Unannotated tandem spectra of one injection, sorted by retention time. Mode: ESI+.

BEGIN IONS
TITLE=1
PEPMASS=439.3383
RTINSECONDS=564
439.3387 100
238.0355 5
174.1042 5
END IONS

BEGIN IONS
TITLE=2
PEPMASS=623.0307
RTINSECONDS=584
623.0320 100
558.0159 23
541.0117 14
540.0068 99
477.9890 39
475.9922 21
455.9862 20
415.9740 16
413.9739 13
393.9691 14
END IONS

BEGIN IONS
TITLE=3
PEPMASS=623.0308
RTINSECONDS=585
623.0323 100
558.0179 33
541.0090 11
540.0062 94
477.9914 40
475.9926 21
455.9883 16
415.9739 13
413.9738 11
393.9714 17
END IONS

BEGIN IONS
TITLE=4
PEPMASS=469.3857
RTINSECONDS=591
469.3870 100
467.3362 12
105.0658 8
END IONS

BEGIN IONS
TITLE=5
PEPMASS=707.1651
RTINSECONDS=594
707.1736 100
703.4795 9
371.0981 8
360.0313 9
359.0734 6
355.0886 6
339.3245 11
313.2773 7
301.0570 8
223.0685 8
END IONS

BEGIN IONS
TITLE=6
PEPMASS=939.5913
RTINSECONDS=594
939.5989 100
926.2500 5
466.7131 5
441.3067 6
END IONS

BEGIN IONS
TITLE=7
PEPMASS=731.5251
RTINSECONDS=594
731.5258 100
592.5408 6
591.5310 8
313.2704 5
267.2903 5
165.1083 4
109.0998 9
END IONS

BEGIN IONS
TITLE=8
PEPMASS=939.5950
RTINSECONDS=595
939.5938 100
750.4320 6
695.3651 3
471.2353 4
END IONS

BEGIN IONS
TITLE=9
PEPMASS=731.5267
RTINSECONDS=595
731.5261 100
591.5698 8
467.1034 4
340.3002 5
339.2866 4
197.0083 5
END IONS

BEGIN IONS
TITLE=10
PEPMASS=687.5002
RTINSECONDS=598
687.4976 100
389.2222 6
359.0284 6
325.2816 6
287.0865 6
265.1164 6
191.0794 5
153.1253 5
END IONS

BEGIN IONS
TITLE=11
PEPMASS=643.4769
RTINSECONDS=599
643.4776 100
391.2953 6
359.0292 6
295.8650 9
END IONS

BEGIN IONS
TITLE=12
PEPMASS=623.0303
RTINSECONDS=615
623.0317 100
558.0141 30
541.0068 13
540.0060 100
477.9880 32
475.9925 16
455.9880 19
415.9714 11
413.9767 10
393.9697 16
END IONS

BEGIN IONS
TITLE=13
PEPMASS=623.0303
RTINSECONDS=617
623.0317 96
558.0162 29
541.0102 9
540.0059 100
477.9893 29
475.9948 17
455.9902 15
415.9746 14
413.9775 12
393.9695 16
END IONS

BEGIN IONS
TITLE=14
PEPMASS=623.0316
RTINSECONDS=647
623.0327 100
558.0163 33
541.0080 13
540.0071 97
477.9905 34
475.9962 17
455.9876 18
415.9702 13
413.9766 12
393.9712 22
END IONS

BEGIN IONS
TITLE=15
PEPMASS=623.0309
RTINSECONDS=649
623.0323 100
558.0183 35
541.0059 13
540.0059 93
477.9889 44
475.9924 18
455.9895 19
415.9721 16
413.9771 15
393.9704 18
END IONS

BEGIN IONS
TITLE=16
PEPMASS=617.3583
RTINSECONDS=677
615.6171 33
615.5741 100
615.4401 48
615.3871 34
353.1268 24
336.1203 26
264.0142 21
220.1745 31
219.1752 71
END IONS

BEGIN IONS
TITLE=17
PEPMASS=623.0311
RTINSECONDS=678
623.0331 85
558.0209 36
540.0077 100
477.9881 34
475.9930 18
455.9858 15
415.9738 14
413.9777 13
393.9706 16
331.9531 14
END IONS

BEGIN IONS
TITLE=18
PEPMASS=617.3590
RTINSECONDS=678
617.3566 19
615.5868 37
615.4469 38
356.1332 15
353.1245 12
336.1250 40
321.0707 12
234.0615 11
219.1754 100
165.0529 12
END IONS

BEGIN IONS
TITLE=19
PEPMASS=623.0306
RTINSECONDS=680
623.0341 100
558.0140 29
540.0052 86
477.9929 33
475.9933 23
455.9886 21
415.9722 11
413.9778 10
393.9676 18
351.9603 16
END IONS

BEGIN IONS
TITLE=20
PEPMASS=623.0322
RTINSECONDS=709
623.0298 100
558.0126 30
540.0087 95
477.9853 34
475.9906 28
455.9870 22
415.9676 22
393.9647 14
351.9543 20
204.9741 20
END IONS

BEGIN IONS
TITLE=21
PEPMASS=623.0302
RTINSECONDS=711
623.0286 75
558.0139 43
540.0077 100
477.9841 37
455.9797 29
413.9742 13
393.9767 34
287.9490 15
229.0373 14
170.0337 13
END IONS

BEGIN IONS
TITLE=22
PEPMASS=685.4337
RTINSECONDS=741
685.4323 100
683.5345 2
550.9852 1
521.3022 1
473.9451 1
346.0369 1
176.0676 4
158.9620 4
140.0658 1
END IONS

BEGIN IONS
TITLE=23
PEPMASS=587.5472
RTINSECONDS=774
587.5468 100
227.9593 8
216.9206 5
191.0288 6
182.8941 6
176.0675 7
162.0502 6
90.9703 6
END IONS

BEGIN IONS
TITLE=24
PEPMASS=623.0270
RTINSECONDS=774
623.0220 100
539.9965 91
475.9875 46
294.9419 40
268.9917 53
216.9355 38
158.9702 37
147.9981 35
END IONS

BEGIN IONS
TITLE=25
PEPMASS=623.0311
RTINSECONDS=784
623.0383 81
540.0112 82
477.9867 100
413.9676 35
394.0044 29
393.9715 38
351.9593 43
198.9714 28
158.9626 28
90.9735 29
END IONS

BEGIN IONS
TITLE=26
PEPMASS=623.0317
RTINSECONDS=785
623.0391 100
558.0130 36
539.9976 67
477.9901 49
476.0022 32
455.9790 21
393.9736 27
349.9783 20
216.9237 34
158.9676 31
END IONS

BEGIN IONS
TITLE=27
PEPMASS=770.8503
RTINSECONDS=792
566.9048 4
498.9012 6
430.9130 24
362.9238 37
294.9399 8
227.9510 5
226.9520 100
195.0027 6
158.9641 9
END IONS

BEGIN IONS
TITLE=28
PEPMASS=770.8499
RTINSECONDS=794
566.9030 5
498.8998 4
430.9171 22
362.9255 41
294.9375 11
265.2575 3
227.9499 4
226.9529 100
194.9988 7
158.9644 13
END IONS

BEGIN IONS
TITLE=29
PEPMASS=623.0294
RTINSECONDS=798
623.0300 100
558.0150 38
541.0175 16
540.0035 83
477.9913 28
476.0056 13
455.9873 23
413.9727 17
393.9682 19
226.9541 14
END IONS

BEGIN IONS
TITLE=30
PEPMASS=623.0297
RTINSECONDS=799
623.0318 92
558.0156 32
541.0121 14
540.0079 100
477.9875 36
475.9904 17
455.9873 14
415.9728 13
413.9805 14
393.9696 19
END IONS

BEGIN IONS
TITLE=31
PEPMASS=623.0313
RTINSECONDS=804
623.0308 100
558.0137 29
541.0082 12
540.0070 92
477.9884 39
475.9935 19
455.9861 17
415.9746 18
413.9772 18
393.9698 17
END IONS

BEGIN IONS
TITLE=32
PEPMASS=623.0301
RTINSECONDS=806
623.0317 100
558.0159 34
541.0117 10
540.0056 96
477.9881 41
475.9904 16
455.9915 16
415.9719 14
413.9774 18
393.9706 24
END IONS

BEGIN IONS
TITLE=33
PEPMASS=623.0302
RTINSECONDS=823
623.0319 100
558.0176 32
541.0077 12
540.0060 96
477.9899 32
475.9940 21
455.9872 16
415.9738 11
413.9765 12
393.9716 16
END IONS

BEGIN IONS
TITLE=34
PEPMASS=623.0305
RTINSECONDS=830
623.0319 81
558.0162 35
541.0092 10
540.0062 100
477.9882 31
475.9932 20
455.9872 15
415.9733 14
413.9773 14
393.9701 20
END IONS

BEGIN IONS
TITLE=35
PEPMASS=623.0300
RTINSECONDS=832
623.0322 100
558.0153 30
540.0068 92
477.9895 41
475.9939 21
455.9873 18
415.9737 14
413.9761 13
393.9695 17
331.9541 10
END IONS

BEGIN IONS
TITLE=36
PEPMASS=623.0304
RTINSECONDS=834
623.0319 99
558.0168 33
541.0056 11
540.0055 100
477.9886 35
475.9923 20
455.9872 17
415.9711 11
413.9765 13
393.9700 20
END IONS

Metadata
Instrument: maXis
This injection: time: 0 h; setting: bioreactor
Project: Bile Acid Bioreactor Samples
Repository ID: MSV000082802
